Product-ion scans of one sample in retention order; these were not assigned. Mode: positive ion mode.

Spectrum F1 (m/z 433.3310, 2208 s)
# 30-100%
85.043 127.145 141.022 275.075 289.089 293.127 307.216 320.887 322.936 415.426
# 10-30%
99.105 319.002 377.107 388.319

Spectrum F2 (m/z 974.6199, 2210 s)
# 30-100%
816.610 889.530 914.509 916.795 956.687
# 10-30%
646.475 647.628 736.573 830.050 836.873 850.592 887.496 893.959 930.396

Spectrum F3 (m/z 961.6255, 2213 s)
# 30-100%
550.369 578.378 786.797 814.593 903.605 943.664
# 10-30%
219.142 512.291 702.451 803.776 841.269 860.893 899.211 901.619

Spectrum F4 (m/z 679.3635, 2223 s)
# 30-100%
634.473 661.247 662.481
# 10-30%
373.298 389.430 597.621 601.473 603.493 605.199 619.641 621.125 623.223 633.528 643.448

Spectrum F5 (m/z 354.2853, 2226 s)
# 30-100%
103.048 175.040 337.190
# 10-30%
266.939 336.191
# 0-10%
309.237 339.099

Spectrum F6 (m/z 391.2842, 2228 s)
# 30-100%
113.080 148.933 279.073
# 10-30%
71.088 166.978 261.069
# 0-10%
233.094 279.691 328.198 333.325 346.283 347.140 373.395 391.289

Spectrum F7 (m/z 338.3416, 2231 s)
# 30-100%
293.161 303.344 320.233 321.309
# 0-10%
100.090 167.203 198.194 254.306 265.123 268.324 279.243 280.111 281.112 296.216

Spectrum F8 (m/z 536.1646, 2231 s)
# 30-100%
149.045 281.051 299.062 415.037
# 10-30%
167.055 221.084 223.063 341.018 344.976 359.028
# 0-10%
147.066 225.043 239.095 326.966

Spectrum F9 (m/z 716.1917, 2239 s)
# 30-100%
653.126
# 10-30%
505.162 637.201
# 0-10%
355.011 357.135 371.001 414.957 579.206 652.300 654.758 656.708 671.368 698.473 699.452

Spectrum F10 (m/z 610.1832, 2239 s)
# 30-100%
355.070
# 10-30%
149.045 221.084 239.095 281.051 285.010 299.062 400.985 415.036
# 0-10%
167.055 225.043 266.999 344.976 418.995

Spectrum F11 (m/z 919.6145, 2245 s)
# 30-100%
552.624 595.389 615.356 663.676 770.638 802.539 832.581 845.541 901.581
# 10-30%
581.524 635.254 727.411 749.470 859.750

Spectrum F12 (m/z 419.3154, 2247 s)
# 30-100%
127.027 275.041
# 10-30%
85.090 148.909 261.092 289.092 293.099
# 0-10%
113.110 141.081 359.099 374.225 377.039 401.306 402.304

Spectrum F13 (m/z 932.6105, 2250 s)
# 30-100%
627.650 813.631 845.780 896.553 914.666
# 10-30%
307.253 612.517 647.224 716.448 732.692 756.869 800.550 869.650 915.544

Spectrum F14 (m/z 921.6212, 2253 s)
# 30-100%
775.603 834.656 836.688 903.622
# 10-30%
553.531 589.177 593.354 637.261 833.725 835.459 861.701 885.353 891.888 904.773

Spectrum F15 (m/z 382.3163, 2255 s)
# 30-100%
103.075
# 10-30%
382.313
# 0-10%
119.071 125.925 142.003 157.094 178.094 235.013

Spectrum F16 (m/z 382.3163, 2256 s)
# 30-100%
103.031 175.046
# 10-30%
337.271 364.286
# 0-10%
210.201 222.171 277.077 294.303 319.289 322.158 325.397 340.368 347.332 365.155

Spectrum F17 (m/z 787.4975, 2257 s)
# 30-100%
183.979 524.289 602.670 742.599 769.535
# 10-30%
219.098 468.275 601.666 630.216 646.555 663.675 689.604 699.625 727.547

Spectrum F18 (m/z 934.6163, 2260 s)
# 30-100%
815.407 847.611 872.558 916.518
# 10-30%
788.692 794.569 804.468 830.702 848.611 849.576 854.563 860.925 876.808 889.348

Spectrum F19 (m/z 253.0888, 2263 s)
# 30-100%
194.990 210.985 235.156
# 10-30%
193.199 217.209
# 0-10%
121.058 147.032 150.991 168.970 175.073 177.130 197.207 207.203 236.106

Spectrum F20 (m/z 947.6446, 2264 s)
# 30-100%
286.948 683.575 860.498 889.720 929.820
# 10-30%
691.349 751.775 826.490 828.878 869.602 873.607 887.609 902.751 903.512

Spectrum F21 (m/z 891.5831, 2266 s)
# 30-100%
647.505 706.730 873.762
# 10-30%
652.647 804.671 846.680
# 0-10%
603.694 607.280 608.188 678.501 832.683 833.742 855.936 859.622

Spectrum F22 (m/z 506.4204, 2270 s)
# 30-100%
461.299
# 10-30%
155.140 443.346 488.310 489.413
# 0-10%
282.234 283.178 376.331 391.314 446.464 448.439 449.375 470.365 490.276

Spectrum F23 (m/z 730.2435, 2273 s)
# 30-100%
355.109 371.121 429.058 445.162 667.218
# 10-30%
184.032 223.043 281.133 297.035 519.206 589.517 653.242 670.648 712.648

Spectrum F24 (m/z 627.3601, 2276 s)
# 30-100%
341.271
# 10-30%
194.989 609.273
# 0-10%
203.132 269.209 339.343 342.104 353.270 395.322 528.634 540.802 564.454 569.427 610.404

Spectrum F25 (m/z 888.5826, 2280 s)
# 30-100%
456.431 703.615 800.611 801.624 870.531
# 10-30%
455.302 814.556 828.693 829.594 838.632 856.728 857.659
# 0-10%
770.648 871.659

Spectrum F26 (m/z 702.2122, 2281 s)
# 30-100%
684.609 685.449
# 10-30%
184.036 364.258 429.084 517.534 615.295 620.160 639.383 640.371 643.518 656.928 657.595 683.839

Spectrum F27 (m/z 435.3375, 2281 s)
# 30-100%
98.984
# 10-30%
149.024 150.026 210.950
# 0-10%
95.086 97.100 109.101 123.117 137.096 151.027 151.148 208.953 212.947 336.946

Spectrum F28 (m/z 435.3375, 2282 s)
# 30-100%
127.038 128.044 141.159 142.146 276.154 277.131 290.158 291.130 295.245 309.187 320.939 322.875 324.927 417.364

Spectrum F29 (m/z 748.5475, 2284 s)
# 30-100%
184.003 730.656
# 10-30%
605.644
# 0-10%
184.835 364.383 385.283 496.475 563.603 565.546 607.509 650.718 688.418 730.026 731.494

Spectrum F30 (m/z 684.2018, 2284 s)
# 30-100%
149.045 221.084 225.043 341.018 355.070 359.029 429.088
# 10-30%
239.095 264.269 265.272 281.052 285.010 299.062 400.982

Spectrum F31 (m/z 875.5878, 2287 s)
# 30-100%
690.651 770.652 788.544 789.569 830.557 857.675
# 10-30%
524.337 574.331 689.862 787.556 790.527 815.714 843.588 844.687

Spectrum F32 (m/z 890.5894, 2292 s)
# 30-100%
606.208 651.650 705.708 802.606 803.615 872.636
# 10-30%
585.658 630.866 785.652 805.672 842.512 845.704 858.520 859.653

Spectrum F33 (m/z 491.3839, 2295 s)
# 30-100%
403.210 446.386 473.493
# 10-30%
445.449
# 0-10%
181.121 217.067 239.109 430.702 431.436 433.326 455.450 456.361 463.667 474.354

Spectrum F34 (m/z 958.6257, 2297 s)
# 30-100%
623.554 790.672 796.530 805.032 818.796 839.214 854.650 856.662 871.325 873.520 896.526 900.611 922.554 940.671

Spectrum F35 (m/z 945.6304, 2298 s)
# 30-100%
219.152 362.130 498.228 552.415 592.324 770.539 900.645 927.660 945.620
# 10-30%
440.323 486.250 496.473 658.506 714.450

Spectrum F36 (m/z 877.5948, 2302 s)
# 30-100%
594.340 790.509 791.513
# 10-30%
573.446 580.564 692.646 757.594 772.563 792.490 815.040 817.602 818.501 832.560 859.873

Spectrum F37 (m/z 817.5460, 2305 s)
# 30-100%
184.073
# 10-30%
185.077 433.233 505.231 600.507
# 0-10%
163.112 176.992 195.002 219.175 313.274 336.190 461.207 487.218 632.571

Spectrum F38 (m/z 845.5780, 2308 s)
# 30-100%
184.073 219.174
# 10-30%
217.158
# 0-10%
120.966 137.090 161.096 163.112 185.076 198.824 203.143 222.014 260.164 346.176 773.535

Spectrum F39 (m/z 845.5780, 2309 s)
# 30-100%
219.114 564.332 632.263
# 10-30%
217.166 346.146 688.441
# 0-10%
506.247 565.181 576.306 660.670 687.359 744.557 782.531 827.649

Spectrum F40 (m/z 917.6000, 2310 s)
# 30-100%
552.376 592.169 648.352 732.689 770.666 899.606 900.505
# 10-30%
468.223 612.568 630.507 826.655 830.845 857.766 882.662

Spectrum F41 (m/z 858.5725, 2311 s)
# 30-100%
207.998 673.516 771.488
# 10-30%
120.966 184.073 651.534
# 0-10%
106.845 110.022 196.132 263.235 465.229 487.217 598.090 818.248

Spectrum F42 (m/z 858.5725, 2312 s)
# 30-100%
673.494 771.573
# 10-30%
651.621 840.551
# 0-10%
207.967 674.286 691.861 739.629 760.498 770.623 795.605 798.440 822.663 826.643

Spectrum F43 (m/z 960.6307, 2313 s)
# 30-100%
902.629 903.518 942.733 960.624
# 10-30%
617.712 620.560 636.368 832.737 873.494 875.581 898.478 900.260 916.806 943.906

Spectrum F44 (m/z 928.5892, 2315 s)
# 30-100%
286.990
# 10-30%
287.993
# 0-10%
268.980 305.000 373.214 437.206 509.199 650.288 672.257 766.456 910.548

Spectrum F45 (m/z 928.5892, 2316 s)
# 30-100%
623.592
# 10-30%
286.944
# 0-10%
288.027 624.473 664.623 672.267 870.556 883.611 910.687

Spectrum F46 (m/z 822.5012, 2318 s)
# 30-100%
368.158 586.324 822.503
# 10-30%
184.073 219.174 386.169 604.335
# 0-10%
164.007 282.146 325.152 370.174 382.174 601.348 766.440

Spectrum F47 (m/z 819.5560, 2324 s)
# 30-100%
338.247 339.275 340.289 481.271 634.612 801.512
# 10-30%
337.286 459.343 774.614
# 0-10%
633.687 738.544 760.692 761.633 802.597

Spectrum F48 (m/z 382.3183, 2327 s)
# 30-100%
103.039 174.989
# 10-30%
337.267 364.243
# 0-10%
220.165 277.124 322.204 323.331 336.207 338.201 340.276 346.320 347.313 365.264

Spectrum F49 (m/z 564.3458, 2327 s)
# 30-100%
219.174 260.164 346.176
# 0-10%
303.172

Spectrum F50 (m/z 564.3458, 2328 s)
# 30-100%
346.199
# 10-30%
219.127 260.139
# 0-10%
546.543 547.399

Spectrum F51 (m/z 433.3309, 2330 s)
# 30-100%
85.092 127.064 141.058 275.094 289.116
# 10-30%
99.088 293.153 307.206
# 0-10%
148.969 166.982 293.771 320.939 322.915 415.261

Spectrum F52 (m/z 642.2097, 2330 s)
# 30-100%
237.079 355.070
# 10-30%
223.063 281.051 285.010 299.062 341.017 359.028
# 0-10%
149.045 221.085 225.042 266.999 371.102 429.092

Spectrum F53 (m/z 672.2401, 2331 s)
# 30-100%
355.061 357.056 371.054 373.083 447.101 595.177
# 10-30%
356.035 372.194 594.351 609.189
# 0-10%
222.998 225.048 445.148 446.151

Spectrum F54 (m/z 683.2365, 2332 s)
# 30-100%
559.498 585.724 595.098 619.728 623.430 637.668 638.471 664.627 665.639
# 10-30%
601.625 609.539 624.546 625.484 646.832

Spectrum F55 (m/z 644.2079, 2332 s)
# 30-100%
237.079 287.007 355.070 356.069 357.067
# 10-30%
223.063 239.076 281.051 283.047 285.010 299.061 341.015 343.013 361.023

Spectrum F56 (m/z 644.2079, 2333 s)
# 30-100%
373.082 595.067
# 10-30%
355.007 357.022 371.050 372.068 447.083 609.158
# 0-10%
222.975 356.008 445.050 446.108 579.215 593.659

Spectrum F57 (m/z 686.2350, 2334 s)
# 30-100%
429.106 430.147 431.140
# 10-30%
343.050 355.173 357.125 668.599 669.549
# 0-10%
341.059 356.120 371.124 449.381 468.383 491.325

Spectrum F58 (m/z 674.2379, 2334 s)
# 30-100%
357.046 373.092 597.147
# 10-30%
358.147 359.056 374.099 375.132 447.188 449.137 596.210 611.279
# 0-10%
356.065 372.106 657.589

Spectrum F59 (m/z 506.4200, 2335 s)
# 30-100%
461.354
# 10-30%
155.147 460.562 488.438
# 0-10%
303.215 418.207 425.304 443.338 446.260 447.253 489.487 490.275 491.191 497.990

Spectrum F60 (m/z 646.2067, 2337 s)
# 30-100%
597.202
# 10-30%
357.082 359.103 373.119 374.099 375.083 447.140 449.152 596.567 611.188
# 0-10%
225.057 358.086 372.084 448.126

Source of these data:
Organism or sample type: Mus musculus
MS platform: LTQ Orbitrap Velos Pro
Material: lung
Time: 1 days
Method: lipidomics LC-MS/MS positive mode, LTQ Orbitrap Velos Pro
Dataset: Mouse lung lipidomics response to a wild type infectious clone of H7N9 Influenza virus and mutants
